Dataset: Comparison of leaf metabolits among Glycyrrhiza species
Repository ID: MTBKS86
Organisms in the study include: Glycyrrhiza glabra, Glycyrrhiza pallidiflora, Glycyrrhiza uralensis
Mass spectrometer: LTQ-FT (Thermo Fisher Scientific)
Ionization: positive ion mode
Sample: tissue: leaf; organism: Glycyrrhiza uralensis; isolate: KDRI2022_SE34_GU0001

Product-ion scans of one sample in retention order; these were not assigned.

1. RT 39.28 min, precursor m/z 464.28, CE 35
[338.28,3];
[340.17,3];
[377.23,3];
[378.24,4];
[379.24,5];
[391.24,7];
[395.21,100];
[396.24,83];
[408.25,68];
[447.29,4]

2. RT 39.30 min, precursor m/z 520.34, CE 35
[271.19,6];
[327.23,14];
[339.25,2];
[379.26,2];
[395.07,15];
[396.23,40];
[450.41,39];
[451.25,50];
[452.26,100];
[464.34,11]

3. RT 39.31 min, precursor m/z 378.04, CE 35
[309.97,100]

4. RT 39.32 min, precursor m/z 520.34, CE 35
[271.22,6];
[327.17,14];
[339.08,2];
[383.19,3];
[395.03,17];
[396.23,40];
[408.28,2];
[450.46,34];
[451.25,59];
[452.27,100];
[464.35,13]

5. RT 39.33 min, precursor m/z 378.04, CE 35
[309.94,100]

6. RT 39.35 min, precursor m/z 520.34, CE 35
[271.11,5];
[327.16,16];
[339.13,2];
[383.13,4];
[394.25,3];
[395.18,14];
[396.23,40];
[408.24,2];
[450.44,35];
[451.24,57];
[452.25,100];
[464.30,12]

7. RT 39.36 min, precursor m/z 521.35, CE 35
[271.12,5];
[272.20,4];
[327.20,7];
[328.15,10];
[340.29,3];
[359.30,2];
[384.20,3];
[395.30,7];
[396.24,23];
[397.24,38];
[450.49,9];
[451.42,43];
[452.26,78];
[453.25,100];
[464.32,3];
[465.42,15]

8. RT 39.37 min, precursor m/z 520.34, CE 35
[271.17,6];
[327.19,15];
[383.31,2];
[394.61,6];
[395.43,14];
[396.25,36];
[450.45,37];
[451.24,60];
[452.24,100];
[464.36,10]

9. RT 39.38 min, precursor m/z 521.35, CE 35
[271.22,3];
[327.19,5];
[328.22,9];
[359.34,4];
[384.31,2];
[395.28,6];
[396.25,24];
[397.26,33];
[450.48,7];
[451.44,44];
[452.25,66];
[453.35,100];
[464.53,2];
[465.41,12]

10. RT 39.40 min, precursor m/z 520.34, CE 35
[271.18,7];
[327.19,15];
[383.37,2];
[394.33,5];
[395.23,12];
[396.34,43];
[450.34,33];
[451.21,54];
[452.24,100];
[464.30,16]

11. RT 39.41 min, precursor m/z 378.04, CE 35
[309.98,100]

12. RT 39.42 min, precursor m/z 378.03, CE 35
[309.99,100]

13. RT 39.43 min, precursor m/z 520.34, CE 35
[271.19,6];
[327.23,17];
[379.25,3];
[383.22,3];
[394.48,5];
[395.26,12];
[396.24,41];
[450.44,36];
[451.26,58];
[452.27,100];
[464.36,14]

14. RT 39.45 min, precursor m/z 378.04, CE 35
[309.97,100]

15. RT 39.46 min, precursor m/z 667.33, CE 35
[439.23,100];
[469.23,89];
[505.33,3]

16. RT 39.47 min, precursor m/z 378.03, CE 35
[309.96,100]

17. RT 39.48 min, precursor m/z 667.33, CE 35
[439.23,78];
[469.24,100];
[505.27,3]

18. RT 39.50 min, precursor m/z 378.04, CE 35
[310.00,100]

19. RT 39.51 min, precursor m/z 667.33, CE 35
[439.21,63];
[469.24,100];
[505.37,2]

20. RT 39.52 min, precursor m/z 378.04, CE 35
[309.99,100]

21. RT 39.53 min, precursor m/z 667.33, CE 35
[439.21,56];
[469.23,100];
[505.38,2]

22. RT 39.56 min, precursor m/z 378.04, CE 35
[309.96,100]

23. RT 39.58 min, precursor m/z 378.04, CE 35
[309.97,100]

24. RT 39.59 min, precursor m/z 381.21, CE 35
[137.09,4];
[191.20,3];
[203.22,4];
[205.19,2];
[231.26,3];
[257.12,3];
[259.14,9];
[271.25,3];
[297.18,4];
[307.25,8];
[311.14,4];
[313.12,13];
[325.14,100];
[363.23,3]

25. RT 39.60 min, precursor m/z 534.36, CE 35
[343.24,4];
[393.08,2];
[410.32,40];
[422.33,4];
[464.33,19];
[465.26,65];
[466.29,100];
[478.33,6]

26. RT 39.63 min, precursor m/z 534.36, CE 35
[343.26,5];
[393.37,2];
[398.36,2];
[410.32,40];
[422.36,4];
[464.41,25];
[465.29,67];
[466.30,100];
[478.34,7]

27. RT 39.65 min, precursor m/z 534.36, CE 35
[343.26,5];
[410.24,38];
[422.27,3];
[464.40,25];
[465.33,68];
[466.33,100];
[478.31,6]

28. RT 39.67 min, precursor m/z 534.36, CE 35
[343.32,5];
[393.32,3];
[398.27,3];
[410.33,39];
[422.27,4];
[464.43,23];
[465.32,70];
[466.29,100];
[478.35,8]

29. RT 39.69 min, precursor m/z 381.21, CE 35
[137.16,5];
[191.16,3];
[203.12,3];
[205.17,2];
[231.12,3];
[257.15,3];
[259.14,8];
[271.27,3];
[297.23,4];
[307.15,9];
[311.17,5];
[312.19,3];
[313.13,14];
[325.18,100];
[363.23,3]

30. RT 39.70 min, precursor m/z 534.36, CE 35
[343.24,4];
[393.28,3];
[398.38,3];
[409.72,4];
[410.37,35];
[422.33,5];
[464.34,20];
[465.28,66];
[466.32,100];
[478.41,8]

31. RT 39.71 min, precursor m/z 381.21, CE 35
[137.13,4];
[191.13,3];
[203.10,4];
[231.21,3];
[257.16,3];
[259.21,9];
[271.20,3];
[294.20,2];
[297.17,3];
[307.19,9];
[311.30,4];
[312.14,3];
[313.08,20];
[325.17,100];
[363.22,4]

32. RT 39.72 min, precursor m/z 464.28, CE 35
[312.19,5];
[338.19,2];
[340.14,7];
[352.26,2];
[395.21,100];
[396.23,47];
[408.26,18]

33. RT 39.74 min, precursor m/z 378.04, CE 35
[309.96,100]

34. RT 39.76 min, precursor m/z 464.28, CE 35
[312.18,5];
[338.27,2];
[340.14,6];
[352.20,2];
[378.24,3];
[379.27,2];
[391.23,2];
[395.19,100];
[396.30,47];
[408.28,23]

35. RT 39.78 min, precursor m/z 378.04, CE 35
[309.96,100]

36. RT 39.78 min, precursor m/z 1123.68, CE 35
[863.48,2];
[994.63,7];
[1037.60,3];
[1065.61,100];
[1066.70,2];
[1095.64,3];
[1105.67,25]

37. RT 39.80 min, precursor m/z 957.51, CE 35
[535.25,9];
[547.23,19];
[591.30,8];
[609.32,11];
[611.44,8];
[619.35,9];
[631.25,23];
[639.33,11];
[647.31,12];
[675.41,12];
[693.45,9];
[703.31,100];
[713.36,40];
[715.51,9];
[723.44,11];
[729.39,7];
[731.32,9];
[745.38,10];
[785.35,28];
[787.48,60];
[799.42,18];
[813.48,13];
[827.43,13];
[829.32,44];
[841.37,14];
[843.48,16];
[855.40,66];
[869.41,10];
[871.44,70];
[873.50,10];
[895.44,17];
[897.43,21];
[911.46,23];
[923.54,7];
[939.43,100];
[940.42,14]

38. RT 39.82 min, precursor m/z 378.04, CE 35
[309.99,100]

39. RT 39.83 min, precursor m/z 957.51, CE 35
[535.21,9];
[547.29,19];
[591.32,9];
[609.42,14];
[611.42,8];
[619.20,9];
[631.31,24];
[639.33,10];
[647.36,13];
[662.28,7];
[675.46,16];
[693.47,9];
[695.46,8];
[703.32,100];
[713.36,39];
[723.37,10];
[729.33,10];
[745.39,10];
[759.42,8];
[785.38,24];
[787.39,59];
[799.38,16];
[813.40,17];
[827.43,11];
[829.33,77];
[841.38,15];
[843.39,14];
[855.40,65];
[869.37,14];
[871.47,77];
[873.51,10];
[895.50,16];
[897.49,17];
[911.50,21];
[939.45,86];
[940.46,19]

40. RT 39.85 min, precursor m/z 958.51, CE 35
[547.30,16];
[609.30,11];
[610.39,15];
[631.28,18];
[632.37,17];
[637.19,12];
[639.36,11];
[647.34,11];
[703.33,57];
[704.33,63];
[713.31,19];
[714.36,30];
[746.34,13];
[785.38,13];
[786.36,20];
[787.41,29];
[788.40,46];
[800.41,12];
[813.50,11];
[814.48,12];
[828.59,13];
[829.53,64];
[830.43,86];
[844.55,12];
[855.56,29];
[856.48,62];
[870.62,16];
[871.59,51];
[872.45,90];
[896.43,17];
[897.49,11];
[898.50,21];
[912.50,20];
[939.59,46];
[940.48,100];
[941.51,14]
